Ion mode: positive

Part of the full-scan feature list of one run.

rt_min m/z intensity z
8.24 735.569 5.7e3 -
8.25 354.285 7.3e3 -
8.28 735.580 5.7e3 -
8.29 336.324 6.3e3 1
8.30 568.428 7.8e3 -
8.31 236.070 7.3e3 -
8.32 428.334 5.4e3 1
8.32 229.139 8.3e3 -
8.33 472.361 5.5e3 1
8.33 669.415 5.4e3 -
8.34 735.568 4.8e3 -
8.35 247.167 4.6e3 -
8.36 406.330 6.8e3 -
8.36 724.518 4.7e3 -
8.36 312.091 5.6e3 1
8.37 341.306 3.6e4 1
8.37 534.391 4.5e3 -
8.37 798.539 4.4e3 -
8.38 685.434 9.0e3 1
8.38 355.068 5.5e3 1
8.38 371.098 5.0e3 1
8.39 425.214 1.1e4 -
8.39 633.149 7.5e3 1
8.39 371.103 5.4e3 -
8.42 522.594 1.1e4 1
8.43 357.137 7.9e3 -
8.43 472.360 4.4e3 -
8.44 247.167 4.6e3 1
8.45 776.580 5.2e3 1
8.45 663.453 1.8e4 -
8.45 708.502 1.3e4 1
8.45 136.020 6.1e3 -
8.46 737.511 5.9e3 1
8.47 732.557 1.7e4 1
8.47 236.073 6.2e3 -
8.47 247.163 4.6e3 -
8.48 688.535 1.8e4 1
8.48 693.492 9.1e3 -
8.48 149.082 5.0e3 -
8.48 538.337 4.4e3 -
8.50 644.508 2.0e4 1
8.50 166.104 7.0e3 -
8.50 649.463 1.7e4 1
8.51 284.296 2.4e4 1
8.51 332.333 1.8e4 -
8.51 167.992 5.7e3 -
8.51 236.070 7.0e3 -
8.52 561.412 3.6e4 1
8.52 605.439 2.9e4 1
8.52 600.482 2.2e4 1
8.52 556.456 1.9e4 1
8.52 427.303 6.4e3 -
8.52 584.486 6.2e3 -
8.52 517.386 2.5e4 1
8.52 487.278 7.4e3 -
8.52 512.429 6.9e3 1
8.52 540.462 5.9e3 1
8.54 261.130 8.9e3 -
8.54 359.239 7.5e3 -
8.57 229.139 9.3e3 -
8.58 788.613 6.2e3 -
8.59 413.473 2.3e4 1
8.59 149.023 1.4e4 -
8.59 429.239 7.6e3 1
8.59 166.105 7.3e3 -
8.60 217.104 9.4e3 -
8.61 261.133 8.7e3 -
8.61 247.167 4.7e3 -
8.62 118.121 7.4e3 -
8.63 234.040 2.2e4 -
8.65 401.341 8.9e3 -
8.65 550.628 7.4e3 1
8.65 756.545 7.0e3 1
8.66 261.130 9.2e3 -
8.66 220.023 6.3e3 -
8.66 305.156 4.6e3 -
8.66 459.301 8.4e3 1
8.66 118.064 6.3e3 -
8.67 248.055 4.6e3 -
8.69 359.243 5.8e3 -
8.71 762.588 5.3e3 -
8.72 229.139 8.1e3 -
8.75 321.314 5.3e3 1
8.82 166.105 8.0e3 -
8.84 312.324 1.4e4 1
8.84 784.576 4.5e3 -
8.86 441.297 8.1e3 -
8.86 419.314 4.5e3 1
8.88 520.508 9.0e3 1
8.89 560.498 5.7e3 -
9.00 284.298 2.1e4 -
9.00 332.334 1.7e4 -
9.00 167.994 7.9e3 -
9.00 280.095 7.2e3 -
9.00 310.311 6.9e3 -
9.00 140.998 4.9e3 -
9.00 212.072 4.9e3 -
9.00 318.930 4.9e3 -
9.01 359.240 4.8e3 -
9.01 581.364 4.3e3 -
9.02 147.931 1.9e4 -
9.02 149.930 1.8e4 -
9.13 220.026 4.9e3 -
9.18 758.566 8.0e3 -
9.18 780.547 4.7e3 -
9.40 229.142 6.1e3 -
9.40 532.383 5.3e3 1
9.40 761.585 5.9e3 -
9.45 429.371 1.8e4 1
9.50 332.333 1.3e4 -
9.50 338.342 1.2e4 -
9.50 312.328 1.0e4 -
9.50 141.000 9.0e3 -
9.50 316.931 8.1e3 -
9.50 167.992 7.3e3 -
9.50 310.310 6.6e3 -
9.50 147.089 4.5e3 -
9.51 581.364 6.0e3 -
9.52 761.586 6.3e3 -
9.53 229.139 8.1e3 -
9.54 569.383 9.0e3 1
9.55 532.403 1.5e4 -
9.55 533.397 4.5e3 1
9.60 220.023 5.3e3 1
9.62 229.142 8.0e3 -
9.65 761.588 4.5e3 -
9.78 537.343 6.7e3 -
9.81 236.070 4.9e3 -
9.90 738.547 7.4e3 -
9.91 229.139 8.4e3 -
9.92 236.073 5.0e3 -
10.00 209.201 1.9e4 -
10.00 338.341 9.8e3 -
10.00 140.999 9.0e3 -
10.00 167.992 6.6e3 -
10.00 393.220 4.9e3 -
10.01 234.040 1.8e4 -
10.01 229.142 1.0e4 -
10.01 149.081 5.1e3 -
10.03 279.092 1.1e4 -
10.03 236.070 5.9e3 -
10.04 220.023 5.3e3 -
10.07 123.091 1.4e4 -
10.07 236.073 5.9e3 -
10.08 359.240 5.2e3 -
10.08 576.409 5.7e3 -
10.13 558.486 2.4e4 1
10.13 518.493 1.4e4 1
10.14 109.075 6.2e3 -
10.14 492.477 9.7e3 1
10.15 532.469 1.1e4 1
10.18 261.130 1.2e4 -
10.19 236.070 5.9e3 -
10.19 430.379 1.4e4 1
10.19 229.142 9.4e3 -
10.20 429.373 2.5e4 -
10.20 137.107 4.5e3 -
10.21 124.201 4.5e3 -
10.22 217.104 1.3e4 -
10.22 220.023 5.1e3 1
10.25 532.384 5.9e3 1
10.27 532.380 5.0e3 -
10.39 166.102 6.9e3 -
10.40 229.142 8.5e3 1
10.48 220.026 5.3e3 -
10.50 370.356 1.0e4 -
10.50 140.999 8.2e3 -
10.50 280.097 6.8e3 -
10.50 167.994 6.7e3 -
10.51 111.091 1.7e4 1
10.51 150.102 7.2e3 -
10.53 97.075 9.5e3 -
10.56 102.127 2.4e4 1
10.56 437.190 6.4e3 -
10.57 185.114 1.0e4 1
10.57 338.341 4.4e3 -
10.57 301.074 7.9e3 -
10.57 326.876 6.6e3 1
10.57 254.141 4.8e3 -
10.58 147.103 3.5e4 -
10.58 106.059 2.5e4 -
10.58 361.234 2.2e4 -
10.58 229.139 1.3e4 -
10.58 121.965 1.3e4 -
10.58 149.931 1.2e4 -
10.58 421.207 6.4e3 -
10.58 204.124 5.4e3 -
10.58 337.107 4.7e3 -
10.58 158.963 3.1e4 -
10.58 125.084 2.9e4 -
10.58 118.122 2.8e4 -
10.58 669.417 2.4e4 1
10.58 217.104 2.0e4 -
10.58 359.240 1.9e4 1
10.58 479.252 1.3e4 1
10.58 713.444 1.2e4 1
10.58 138.102 1.0e4 -
10.58 463.218 8.5e3 -
10.58 218.148 8.3e3 -
10.58 457.268 8.2e3 -
